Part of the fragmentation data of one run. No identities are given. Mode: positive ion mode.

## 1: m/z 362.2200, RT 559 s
masses = [97.1310, 99.0925, 101.0844, 111.1087, 113.0552, 115.0435, 123.0888, 157.0181, 232.2292, 302.1750, 317.2856, 327.2420, 344.3326, 345.1848]
heights = [12, 18, 10, 8, 10, 7, 8, 14, 7, 6, 9, 11, 32, 100]

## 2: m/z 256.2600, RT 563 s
masses = [125.1632, 137.0549, 142.1283, 167.1448, 196.2419, 197.1709, 198.1972, 210.1986, 215.1296, 220.2520, 221.1700, 228.2034, 238.1551, 239.1258]
heights = [3, 9, 3, 3, 27, 5, 4, 10, 6, 16, 8, 4, 65, 100]

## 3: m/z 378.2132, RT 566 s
masses = [97.0503, 99.0670, 111.0631, 113.1040, 115.1361, 123.0982, 141.1057, 157.1479, 248.1310, 318.1064, 343.2206, 360.2423, 361.1479, 378.2184]
heights = [21, 28, 15, 19, 20, 18, 15, 23, 17, 13, 22, 66, 57, 100]

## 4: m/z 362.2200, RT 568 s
masses = [97.0660, 99.0481, 101.1400, 111.0882, 113.0494, 115.1403, 123.1098, 157.1491, 299.1765, 302.2248, 303.1259, 327.1727, 344.3047, 345.2039]
heights = [13, 14, 8, 8, 12, 7, 9, 13, 6, 10, 9, 13, 28, 100]

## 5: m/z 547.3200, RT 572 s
masses = [417.3433, 433.3721, 447.3629, 459.3470, 485.2545, 487.3187, 488.4714, 489.4037, 501.3457, 503.1868, 512.3016, 528.5591, 529.4050, 530.3546]
heights = [12, 7, 6, 15, 5, 41, 8, 10, 6, 10, 11, 22, 100, 36]

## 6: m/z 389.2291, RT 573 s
masses = [132.0757, 149.0943, 167.1122, 258.3181, 279.2316, 329.1399, 331.2536, 343.2958, 345.2337, 347.0998, 353.2891, 354.2859, 371.2757, 372.2106]
heights = [13, 12, 16, 12, 32, 28, 9, 10, 11, 9, 18, 9, 100, 95]

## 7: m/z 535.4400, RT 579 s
masses = [143.0833, 237.1940, 263.3133, 357.4055, 375.4004, 377.3663, 391.4135, 457.4582, 467.4441, 485.4706, 499.4646, 503.4675, 517.4824, 518.1424]
heights = [4, 4, 4, 5, 12, 7, 10, 10, 20, 26, 24, 19, 100, 4]

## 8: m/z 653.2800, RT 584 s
masses = [329.0980, 385.1613, 409.0647, 541.1591, 542.1614, 597.2211, 598.2263, 653.2845]
heights = [9, 4, 8, 36, 2, 100, 8, 75]

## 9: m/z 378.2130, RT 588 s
masses = [99.0689, 101.1284, 111.1441, 113.0733, 115.0696, 123.1209, 141.0970, 157.0637, 248.1571, 318.2032, 343.3081, 359.3686, 360.2758, 361.2315]
heights = [53, 24, 22, 26, 33, 19, 24, 36, 30, 29, 15, 19, 64, 100]

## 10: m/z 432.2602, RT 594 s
masses = [283.3207, 313.3280, 319.1817, 373.1135, 375.1516, 377.1870, 387.2930, 389.3182, 397.3401, 398.3178, 405.3682, 414.4171, 415.3342, 416.2333]
heights = [12, 6, 5, 14, 8, 10, 7, 5, 14, 6, 9, 8, 100, 47]

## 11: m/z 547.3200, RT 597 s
masses = [415.3179, 417.2282, 459.2631, 485.4624, 487.2530, 489.3601, 503.2966, 511.1556, 512.3043, 515.3745, 528.6173, 529.4700, 530.3753, 538.3359]
heights = [5, 21, 10, 6, 25, 12, 7, 12, 10, 8, 42, 100, 40, 8]

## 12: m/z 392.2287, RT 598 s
masses = [97.0426, 99.0524, 113.0646, 149.0498, 157.0308, 262.2337, 279.1885, 280.1560, 329.1134, 332.2582, 357.2890, 373.3448, 374.2957, 375.2675]
heights = [14, 16, 27, 29, 27, 12, 25, 32, 12, 15, 32, 21, 61, 100]

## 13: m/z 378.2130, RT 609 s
masses = [97.0577, 99.0501, 101.1015, 111.0589, 113.0078, 115.0719, 123.0828, 141.0085, 157.0600, 248.0314, 318.1541, 343.1726, 360.2751, 361.1431]
heights = [42, 65, 28, 20, 33, 43, 25, 24, 66, 31, 21, 20, 100, 98]

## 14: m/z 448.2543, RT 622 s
masses = [99.0656, 115.0340, 123.0840, 125.9960, 157.0940, 169.0665, 294.3196, 318.1791, 371.2397, 403.2389, 413.2486, 429.4642, 430.4759, 431.2165]
heights = [20, 14, 19, 14, 16, 26, 19, 39, 18, 31, 30, 28, 64, 100]

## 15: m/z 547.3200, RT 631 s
masses = [417.2799, 433.2886, 459.3797, 487.2549, 488.7537, 489.3702, 501.4235, 503.5221, 511.2438, 512.3234, 515.4363, 528.5748, 529.4333, 530.3204]
heights = [20, 9, 12, 22, 7, 8, 7, 8, 12, 15, 7, 58, 100, 50]

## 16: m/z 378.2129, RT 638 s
masses = [97.0618, 99.0709, 101.0808, 111.1156, 115.0299, 123.1141, 141.1224, 142.1029, 157.0557, 248.1888, 318.2775, 343.2153, 360.1234, 361.1395]
heights = [20, 58, 24, 21, 38, 22, 24, 12, 34, 24, 18, 27, 100, 81]

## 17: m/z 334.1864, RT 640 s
masses = [96.9915, 99.1313, 101.0172, 109.1215, 113.1363, 115.1419, 157.1665, 167.1458, 169.0778, 170.9862, 215.1484, 299.0954, 316.2279, 317.1443]
heights = [28, 14, 27, 13, 14, 17, 21, 19, 21, 24, 13, 22, 52, 100]

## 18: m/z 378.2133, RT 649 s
masses = [97.0541, 99.1066, 101.1035, 111.0380, 113.0649, 115.1066, 123.0732, 157.0893, 248.1707, 318.2029, 343.2258, 359.3090, 360.2338, 361.2826]
heights = [39, 61, 21, 19, 26, 36, 21, 45, 20, 23, 25, 23, 100, 95]

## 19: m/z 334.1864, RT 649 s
masses = [99.0935, 100.9975, 109.1350, 113.0417, 115.0984, 157.1126, 167.1689, 169.1403, 171.1456, 215.1226, 243.1772, 299.2402, 316.2339, 317.2116]
heights = [15, 25, 14, 22, 18, 12, 13, 26, 23, 13, 12, 29, 49, 100]

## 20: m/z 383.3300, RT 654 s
masses = [122.9969, 137.0375, 157.1014, 163.2049, 239.1104, 247.2749, 251.0989, 253.1093, 295.0894, 323.1308, 325.2587, 337.2443, 347.2464, 365.2333]
heights = [8, 12, 7, 8, 7, 11, 7, 19, 16, 24, 9, 12, 11, 100]

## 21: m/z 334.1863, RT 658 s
masses = [97.1050, 101.0298, 109.0601, 111.0691, 113.1391, 115.1367, 157.1839, 167.1517, 169.0819, 171.0546, 215.1717, 299.0741, 316.2500, 317.1646]
heights = [22, 29, 15, 14, 16, 13, 14, 15, 15, 23, 13, 19, 53, 100]

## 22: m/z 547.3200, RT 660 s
masses = [417.3007, 447.3703, 459.3889, 487.3453, 489.3223, 501.3031, 503.2810, 511.4541, 512.3245, 515.4425, 528.6046, 529.4455, 530.3295, 538.7583]
heights = [15, 6, 14, 17, 12, 7, 7, 10, 9, 7, 56, 100, 49, 8]

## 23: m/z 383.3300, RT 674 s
masses = [123.0645, 137.1471, 157.0556, 163.1444, 239.1598, 247.2193, 253.1325, 295.1352, 309.1938, 323.1852, 325.2383, 337.2471, 347.2632, 365.2672]
heights = [10, 9, 9, 8, 9, 10, 17, 20, 8, 23, 9, 11, 10, 100]

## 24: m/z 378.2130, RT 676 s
masses = [97.0952, 99.1349, 101.0966, 111.0957, 113.0888, 115.0991, 123.0976, 141.1108, 157.0435, 248.1418, 318.1759, 343.2228, 360.1171, 361.2041]
heights = [31, 41, 33, 20, 36, 39, 17, 29, 39, 36, 19, 32, 100, 97]

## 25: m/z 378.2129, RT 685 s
masses = [97.1154, 99.0416, 101.0731, 111.1032, 113.0941, 115.1415, 123.1159, 137.1292, 141.1443, 156.9523, 318.2581, 343.1452, 360.3073, 361.1546]
heights = [33, 46, 19, 29, 22, 31, 26, 16, 21, 39, 22, 38, 89, 100]

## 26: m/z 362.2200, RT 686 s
masses = [97.0142, 98.9915, 101.1328, 113.0421, 123.1302, 157.0573, 181.2035, 243.1299, 260.1287, 302.2449, 317.2133, 327.1633, 344.3608, 345.1468]
heights = [11, 11, 11, 15, 6, 10, 7, 5, 6, 12, 6, 11, 34, 100]

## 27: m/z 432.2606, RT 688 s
masses = [123.0815, 303.0566, 313.3297, 345.1814, 373.2811, 375.0197, 387.1907, 389.3148, 397.2340, 398.2595, 405.3475, 414.3327, 415.3185, 416.2653]
heights = [9, 10, 12, 15, 22, 12, 14, 12, 13, 9, 8, 9, 100, 69]

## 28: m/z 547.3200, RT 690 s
masses = [361.3072, 417.2704, 459.3564, 486.7513, 487.5119, 489.3745, 501.3199, 502.3438, 503.3107, 511.3872, 512.2922, 528.5567, 529.5171, 530.3742]
heights = [6, 16, 14, 6, 18, 19, 30, 26, 9, 8, 12, 32, 100, 26]

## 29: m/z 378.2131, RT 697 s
masses = [97.0817, 99.0676, 101.0651, 113.0877, 115.1258, 123.0849, 141.1636, 157.0111, 248.2474, 318.2150, 343.1559, 359.2951, 360.2753, 361.2686]
heights = [29, 59, 21, 17, 37, 23, 23, 37, 34, 28, 26, 25, 100, 84]

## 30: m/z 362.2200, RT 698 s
masses = [99.1390, 101.0607, 111.0318, 113.0788, 115.0816, 123.0889, 157.0382, 215.2061, 243.2148, 302.2960, 317.1947, 327.2436, 344.3130, 345.1795]
heights = [15, 9, 6, 17, 10, 7, 13, 5, 6, 7, 6, 16, 22, 100]

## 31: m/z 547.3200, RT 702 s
masses = [267.2313, 405.3425, 417.3416, 434.7601, 459.3873, 485.4326, 487.3690, 489.3981, 511.4829, 512.4104, 515.5000, 528.6099, 529.4709, 530.3292]
heights = [5, 4, 11, 4, 10, 5, 22, 14, 7, 5, 8, 29, 100, 30]

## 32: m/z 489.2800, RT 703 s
masses = [317.0932, 335.0624, 377.1080, 401.2907, 429.2946, 431.3059, 432.3034, 443.3456, 453.3923, 457.3132, 470.3778, 471.3694, 472.3174, 480.8040]
heights = [52, 11, 86, 9, 16, 14, 8, 11, 21, 8, 14, 100, 30, 22]

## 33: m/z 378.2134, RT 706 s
masses = [97.0567, 99.0358, 111.1469, 113.1097, 115.0560, 123.0777, 125.1546, 141.0377, 157.0548, 248.2081, 318.2105, 343.2258, 360.3027, 361.2551]
heights = [25, 50, 24, 28, 44, 25, 16, 17, 41, 23, 26, 29, 100, 98]

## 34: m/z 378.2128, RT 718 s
masses = [95.1318, 99.0615, 101.1261, 111.0324, 113.0512, 123.0338, 157.0298, 231.0812, 248.2360, 318.2424, 343.2412, 359.3876, 360.2741, 361.2215]
heights = [15, 42, 21, 26, 39, 32, 46, 17, 24, 27, 23, 55, 100, 78]

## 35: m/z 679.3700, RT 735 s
masses = [435.3654, 451.3185, 475.3307, 477.3036, 493.4228, 549.3594, 565.3834, 579.3358, 591.4296, 619.3424, 621.4382, 635.4882, 661.5247, 662.5198]
heights = [14, 14, 15, 14, 14, 45, 16, 15, 26, 43, 29, 14, 100, 70]

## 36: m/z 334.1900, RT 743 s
masses = [97.1194, 99.0786, 101.1325, 113.1008, 115.0471, 149.0516, 157.0181, 167.1597, 169.1741, 171.0887, 215.1371, 299.2069, 316.2008, 317.1717]
heights = [26, 16, 23, 23, 23, 17, 24, 15, 22, 21, 21, 27, 53, 100]

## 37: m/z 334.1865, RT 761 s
masses = [97.0881, 99.1245, 101.1258, 113.0792, 115.1098, 149.0814, 167.0633, 169.1857, 171.0960, 215.1859, 274.2552, 299.2988, 316.2506, 317.2059]
heights = [27, 12, 33, 21, 21, 18, 15, 18, 17, 21, 12, 15, 61, 100]

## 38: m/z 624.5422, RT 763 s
masses = [132.9937, 177.1461, 221.2224, 239.0800, 265.2039, 273.2029, 283.1495, 327.2244, 423.4527, 467.3421, 564.2453, 566.4283, 606.4457, 607.5071]
heights = [5, 5, 7, 2, 2, 8, 4, 49, 2, 100, 2, 2, 7, 25]

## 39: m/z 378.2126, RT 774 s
masses = [97.0877, 98.9955, 111.0714, 113.0654, 115.1454, 123.1256, 141.1565, 156.9780, 248.1765, 318.2319, 343.2941, 359.3179, 360.3126, 361.1542]
heights = [35, 51, 22, 34, 40, 24, 30, 42, 29, 26, 22, 25, 92, 100]

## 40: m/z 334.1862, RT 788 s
masses = [97.0423, 99.1370, 101.1338, 109.1391, 111.1095, 113.1309, 115.0569, 149.1251, 157.0640, 167.1565, 215.1698, 299.1284, 316.1773, 317.2250]
heights = [27, 20, 29, 14, 10, 18, 21, 16, 18, 15, 16, 30, 73, 100]

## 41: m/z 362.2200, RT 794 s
masses = [97.0418, 99.1219, 101.1032, 113.0513, 115.0186, 157.1585, 232.2363, 260.1254, 302.1799, 317.1234, 327.1624, 343.2863, 344.3509, 345.2677]
heights = [11, 21, 11, 15, 7, 17, 11, 8, 11, 7, 16, 8, 36, 100]

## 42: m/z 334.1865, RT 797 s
masses = [97.1181, 99.1187, 101.0595, 111.1384, 141.1826, 149.1859, 157.0980, 167.0710, 169.0484, 171.1335, 215.2611, 299.2462, 316.1590, 317.1619]
heights = [27, 23, 24, 10, 16, 16, 18, 11, 18, 16, 21, 17, 57, 100]

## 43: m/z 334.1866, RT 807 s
masses = [97.0989, 99.0826, 101.1363, 113.0793, 123.0718, 149.1073, 157.0683, 167.1048, 169.0269, 171.1684, 215.1956, 299.2188, 316.1004, 317.0855]
heights = [40, 17, 26, 15, 14, 19, 24, 14, 26, 26, 28, 24, 72, 100]

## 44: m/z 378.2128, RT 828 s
masses = [97.1034, 98.9955, 113.1464, 115.0457, 123.0429, 157.0310, 248.1512, 315.1899, 318.2192, 342.9372, 359.4188, 360.2618, 361.1439, 378.2090]
heights = [33, 38, 23, 31, 22, 40, 20, 13, 16, 35, 17, 64, 64, 100]

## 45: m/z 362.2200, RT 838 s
masses = [97.0943, 99.0947, 101.0738, 113.0639, 123.1396, 132.1224, 141.1351, 157.1203, 232.1970, 285.1660, 302.2293, 327.1640, 344.3766, 345.1915]
heights = [16, 20, 12, 18, 10, 7, 7, 18, 10, 7, 8, 11, 37, 100]

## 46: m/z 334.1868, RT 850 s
masses = [97.1195, 99.0159, 101.0685, 113.0445, 115.1215, 123.1509, 157.0813, 167.1465, 169.1400, 171.1486, 215.1050, 299.2821, 316.1535, 317.1853]
heights = [26, 16, 28, 21, 19, 12, 18, 12, 18, 27, 28, 12, 56, 100]

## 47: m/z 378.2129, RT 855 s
masses = [96.0179, 97.0527, 99.0714, 101.0844, 114.0804, 115.0855, 123.1279, 141.1014, 157.0730, 248.2122, 318.0726, 359.3794, 360.2165, 361.1620]
heights = [22, 17, 26, 12, 100, 20, 13, 13, 18, 12, 15, 14, 33, 38]

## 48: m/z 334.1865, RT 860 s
masses = [97.1048, 99.0781, 101.1054, 111.0976, 113.1422, 115.1333, 149.1579, 157.1312, 169.0789, 171.1344, 215.1936, 299.2152, 316.1830, 317.1901]
heights = [40, 17, 35, 15, 22, 21, 22, 37, 29, 22, 33, 28, 80, 100]

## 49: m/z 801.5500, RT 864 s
masses = [203.1698, 219.2047, 560.1711, 728.5165, 783.7736, 784.6128]
heights = [6, 100, 4, 8, 11, 26]

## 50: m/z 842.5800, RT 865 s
masses = [583.6048, 596.4955, 598.4310, 712.5988, 722.7841, 747.6454, 754.6008, 757.5637, 782.4368, 783.5525, 786.7802, 807.5667, 824.8399, 825.7225]
heights = [17, 23, 25, 62, 22, 18, 20, 23, 43, 35, 23, 20, 100, 80]

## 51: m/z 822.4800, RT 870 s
masses = [184.1365, 386.2376, 549.4922, 604.3461, 605.0109, 634.4797, 639.5599, 692.5635, 762.6046, 763.6683, 764.6225, 778.5802, 804.5260, 805.6277]
heights = [7, 6, 5, 100, 4, 4, 3, 5, 12, 12, 3, 4, 20, 6]

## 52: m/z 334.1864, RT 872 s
masses = [97.0905, 101.1382, 115.1343, 127.0471, 149.0935, 155.1809, 157.0266, 167.0941, 169.0679, 171.1254, 215.2040, 299.1505, 316.2570, 317.1844]
heights = [24, 19, 19, 12, 13, 11, 17, 16, 18, 17, 28, 16, 58, 100]

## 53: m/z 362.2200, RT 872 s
masses = [97.1078, 99.0228, 101.0885, 111.0417, 113.0870, 132.1510, 157.0009, 232.1318, 285.1876, 302.1959, 327.1827, 343.4205, 344.2903, 345.1796]
heights = [11, 18, 13, 11, 14, 11, 13, 7, 6, 9, 7, 6, 47, 100]

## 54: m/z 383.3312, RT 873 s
masses = [123.0164, 137.1223, 157.1128, 211.2177, 225.2191, 239.2447, 251.1884, 253.1324, 295.2507, 323.1565, 325.1877, 337.2683, 347.2829, 365.2816]
heights = [11, 8, 8, 8, 8, 9, 8, 23, 19, 28, 8, 12, 12, 100]

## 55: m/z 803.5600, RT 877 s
masses = [184.0737, 185.0770, 195.1005, 219.1749, 220.1780, 221.1599, 221.1816, 335.9753, 338.0080, 624.4366, 683.5071, 703.7883]
heights = [100, 8, 2, 40, 26, 2, 5, 2, 3, 8, 5, 2]

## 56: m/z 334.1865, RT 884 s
masses = [99.0676, 101.1190, 113.1246, 115.0854, 123.1403, 149.1158, 157.1695, 167.1813, 169.1637, 171.0633, 204.2557, 215.1330, 299.2700, 317.2432]
heights = [22, 28, 21, 16, 17, 21, 23, 19, 26, 17, 14, 36, 21, 100]

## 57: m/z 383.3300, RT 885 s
masses = [123.0212, 137.0464, 157.0945, 163.1187, 181.0755, 239.1520, 247.3123, 251.1759, 253.1547, 295.1295, 323.1854, 337.1829, 347.2996, 365.2617]
heights = [11, 8, 9, 11, 7, 7, 7, 7, 14, 18, 21, 12, 9, 100]

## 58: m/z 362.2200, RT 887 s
masses = [97.0648, 99.0945, 101.1156, 113.1110, 115.1308, 123.0916, 132.0523, 157.0280, 180.9978, 302.3365, 317.3339, 327.2520, 343.4102, 345.1853]
heights = [13, 17, 10, 15, 8, 9, 11, 12, 8, 9, 7, 13, 7, 100]

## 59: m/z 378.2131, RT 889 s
masses = [97.0459, 99.0524, 113.0641, 115.1394, 123.0470, 141.1573, 157.0191, 171.1652, 195.1231, 248.2552, 318.2451, 342.9103, 360.4161, 361.1820]
heights = [53, 69, 41, 46, 34, 29, 51, 13, 20, 26, 25, 29, 80, 100]

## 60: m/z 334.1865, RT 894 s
masses = [99.0232, 111.0623, 113.1381, 115.0959, 131.1559, 149.1010, 157.0871, 167.1378, 169.1963, 171.1281, 215.1965, 299.2305, 316.1960, 317.1495]
heights = [20, 13, 22, 18, 10, 10, 24, 9, 17, 26, 25, 13, 66, 100]

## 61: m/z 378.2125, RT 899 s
masses = [97.1068, 99.0731, 101.0889, 113.0072, 115.0931, 123.0114, 141.0212, 157.1431, 159.0782, 248.1670, 319.1421, 343.2962, 360.3267, 361.1789]
heights = [32, 49, 22, 27, 37, 27, 29, 34, 14, 25, 15, 29, 81, 100]

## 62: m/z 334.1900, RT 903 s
masses = [97.0619, 99.1019, 101.0647, 113.0784, 115.0791, 156.9958, 167.1228, 169.1333, 171.1611, 215.0702, 274.2816, 299.2084, 316.2440, 317.1350]
heights = [20, 15, 24, 13, 19, 20, 17, 24, 14, 26, 14, 16, 67, 100]

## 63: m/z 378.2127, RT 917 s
masses = [97.0522, 99.0341, 101.0403, 111.0134, 113.0726, 115.0362, 123.1375, 141.1043, 157.0621, 248.1446, 318.3159, 343.2941, 360.2707, 361.1976]
heights = [38, 54, 24, 21, 34, 26, 21, 23, 50, 39, 22, 19, 100, 72]

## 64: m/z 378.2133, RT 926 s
masses = [99.0680, 101.0690, 111.1489, 113.1549, 115.1180, 123.1383, 157.0881, 248.2712, 318.2218, 343.3200, 359.3145, 360.3033, 361.2079, 369.4401]
heights = [62, 28, 21, 28, 38, 20, 46, 31, 29, 28, 26, 100, 80, 28]

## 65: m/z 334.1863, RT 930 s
masses = [97.0315, 99.1253, 101.0593, 110.9703, 113.0431, 115.0636, 157.1802, 167.1543, 169.0233, 171.2172, 215.1876, 298.9461, 316.2203, 317.1936]
heights = [28, 15, 28, 17, 26, 14, 21, 12, 24, 18, 41, 22, 62, 100]

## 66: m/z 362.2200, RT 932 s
masses = [97.0581, 99.0174, 101.0259, 111.0786, 112.9987, 115.0883, 123.1058, 132.0508, 157.0807, 285.1654, 302.1219, 327.2407, 344.3582, 345.1394]
heights = [13, 20, 8, 8, 11, 11, 8, 7, 14, 5, 15, 14, 34, 100]

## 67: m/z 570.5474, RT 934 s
masses = [123.1297, 135.1130, 149.1817, 207.2336, 225.2183, 272.3274, 311.3231, 328.3833, 496.5805, 514.7072, 552.2969, 553.4653]
heights = [4, 7, 5, 4, 46, 100, 5, 18, 14, 4, 7, 31]

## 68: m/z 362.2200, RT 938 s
masses = [97.0613, 99.0279, 101.1332, 111.1452, 115.1283, 123.0327, 132.1427, 157.0989, 243.1644, 302.1449, 327.1588, 343.3871, 344.3428, 345.1910]
heights = [11, 18, 10, 6, 7, 9, 10, 13, 6, 10, 13, 7, 30, 100]

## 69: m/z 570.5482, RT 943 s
masses = [135.0632, 137.1424, 149.1173, 207.2253, 225.1926, 254.3005, 271.3161, 272.2929, 311.3282, 328.3188, 496.5571, 514.2825, 552.3656, 553.4035]
heights = [8, 5, 5, 4, 47, 18, 7, 100, 4, 16, 14, 16, 6, 26]

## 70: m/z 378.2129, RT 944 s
masses = [97.0993, 99.0303, 101.0792, 113.0798, 115.0355, 123.1668, 141.1630, 156.9739, 248.2190, 318.2395, 343.2601, 359.2815, 360.3111, 361.2153]
heights = [33, 58, 23, 22, 34, 24, 28, 46, 27, 25, 24, 22, 100, 99]

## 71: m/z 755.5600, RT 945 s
masses = [184.0737, 185.0773, 225.2217, 272.2972, 299.2589, 346.3333, 359.3291, 570.5479]
heights = [90, 10, 3, 4, 2, 2, 3, 100]

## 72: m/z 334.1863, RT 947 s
masses = [97.0976, 99.0436, 113.1063, 123.1453, 125.1549, 157.1520, 169.2080, 171.1369, 215.2088, 274.2734, 298.3625, 299.0807, 316.2557, 317.1951]
heights = [27, 14, 20, 14, 9, 21, 21, 22, 21, 22, 10, 24, 57, 100]

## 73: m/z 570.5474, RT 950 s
masses = [135.0706, 137.1592, 149.1887, 207.2442, 225.2318, 254.2821, 271.3044, 272.2868, 328.3244, 496.5727, 514.3098, 553.4348]
heights = [7, 4, 5, 5, 44, 19, 7, 100, 14, 14, 20, 11]

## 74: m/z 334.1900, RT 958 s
masses = [99.0850, 109.1394, 111.0831, 113.1309, 115.1251, 149.0071, 167.1505, 169.1026, 171.1572, 215.1513, 274.2031, 299.2250, 316.2407, 317.1581]
heights = [24, 13, 20, 17, 19, 12, 16, 24, 13, 59, 13, 13, 60, 100]

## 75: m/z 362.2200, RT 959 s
masses = [99.0572, 101.0370, 111.1453, 113.1233, 115.0607, 123.1123, 132.0769, 157.1686, 215.0542, 243.2909, 302.2214, 327.0219, 344.2726, 345.1554]
heights = [14, 7, 5, 11, 9, 7, 7, 15, 6, 11, 9, 10, 26, 100]

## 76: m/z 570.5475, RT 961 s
masses = [123.1566, 137.1359, 207.2209, 225.2059, 272.3046, 328.3356, 496.5630, 553.5294]
heights = [4, 5, 4, 45, 100, 14, 12, 8]

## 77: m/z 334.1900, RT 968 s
masses = [97.1257, 101.1016, 113.0655, 115.1385, 149.1350, 157.1599, 167.0434, 169.0526, 171.1659, 215.1405, 257.3090, 299.1502, 316.1828, 317.1966]
heights = [18, 27, 17, 21, 17, 13, 14, 17, 24, 22, 13, 21, 60, 100]

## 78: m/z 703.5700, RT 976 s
masses = [184.0643, 185.0530, 186.0277, 684.5654, 685.6132]
heights = [100, 23, 5, 11, 7]

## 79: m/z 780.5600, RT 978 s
masses = [184.0526, 639.5746, 721.6063, 723.6396, 724.6559]
heights = [100, 12, 3, 13, 3]

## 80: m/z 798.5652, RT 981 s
masses = [183.9851, 444.2385, 503.2424, 512.3315, 613.5386, 633.2812, 650.5204, 680.4023, 723.5801, 738.4615, 739.5521, 740.4575, 780.6208, 781.6081]
heights = [100, 3, 5, 3, 9, 3, 3, 4, 2, 12, 8, 7, 4, 4]

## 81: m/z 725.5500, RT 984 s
masses = [541.5364, 664.9107, 665.5962, 666.3985]
heights = [4, 15, 100, 31]

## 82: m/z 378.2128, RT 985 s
masses = [97.1073, 99.0150, 111.0746, 113.0218, 115.0844, 123.0743, 141.1652, 156.9810, 248.2249, 318.2302, 343.2473, 360.2365, 361.1113, 369.1655]
heights = [46, 58, 25, 40, 39, 24, 28, 48, 34, 34, 27, 91, 100, 45]

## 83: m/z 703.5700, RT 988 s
masses = [184.0788, 185.0544, 186.0695, 671.5193, 684.6439, 685.6021, 703.5600]
heights = [100, 25, 9, 2, 6, 12, 4]

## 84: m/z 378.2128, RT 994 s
masses = [99.0150, 101.0970, 111.1507, 113.1521, 115.1192, 123.1389, 157.0497, 195.2237, 248.2107, 318.2321, 343.2818, 359.4086, 360.3446, 361.1961]
heights = [53, 22, 28, 26, 39, 29, 43, 18, 35, 23, 20, 26, 100, 62]

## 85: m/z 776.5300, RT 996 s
masses = [125.0000, 146.9821, 184.0737, 185.0772, 186.0781, 285.2429, 571.4734, 593.4554, 717.4471]
heights = [3, 17, 100, 17, 3, 3, 6, 41, 7]

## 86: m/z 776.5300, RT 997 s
masses = [184.0834, 185.0939, 593.5404, 717.5459]
heights = [23, 5, 15, 100]

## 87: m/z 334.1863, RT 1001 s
masses = [97.0448, 99.0761, 101.0576, 113.0933, 115.0342, 123.1475, 149.0946, 167.0757, 169.0877, 171.0656, 215.1778, 299.1128, 316.2041, 317.1899]
heights = [24, 24, 32, 18, 19, 23, 17, 18, 17, 31, 48, 22, 59, 100]

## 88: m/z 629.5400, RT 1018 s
masses = [203.1973, 204.2124, 269.2503, 270.2513, 341.4185, 342.3518, 343.3253, 344.3134, 396.3667]
heights = [4, 3, 7, 7, 91, 100, 21, 3, 3]

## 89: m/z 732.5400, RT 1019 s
masses = [184.0055, 185.0155, 186.0742, 547.3734, 591.6274, 602.3263, 697.4253, 714.5687, 715.5331]
heights = [100, 25, 12, 4, 16, 2, 3, 7, 28]

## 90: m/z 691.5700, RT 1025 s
masses = [125.0001, 184.0738, 185.0773, 186.0780]
heights = [3, 100, 27, 11]

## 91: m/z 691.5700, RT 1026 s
masses = [184.0623, 185.0385, 186.0370, 592.6580, 593.6628, 672.5509, 673.6468, 691.5610]
heights = [100, 26, 8, 2, 3, 6, 10, 3]

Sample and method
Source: Homo sapiens
Acquired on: LTQ Velos ETD
Material: blood plasma
Method: LC-MS/MS lipidomics positive mode
Clinical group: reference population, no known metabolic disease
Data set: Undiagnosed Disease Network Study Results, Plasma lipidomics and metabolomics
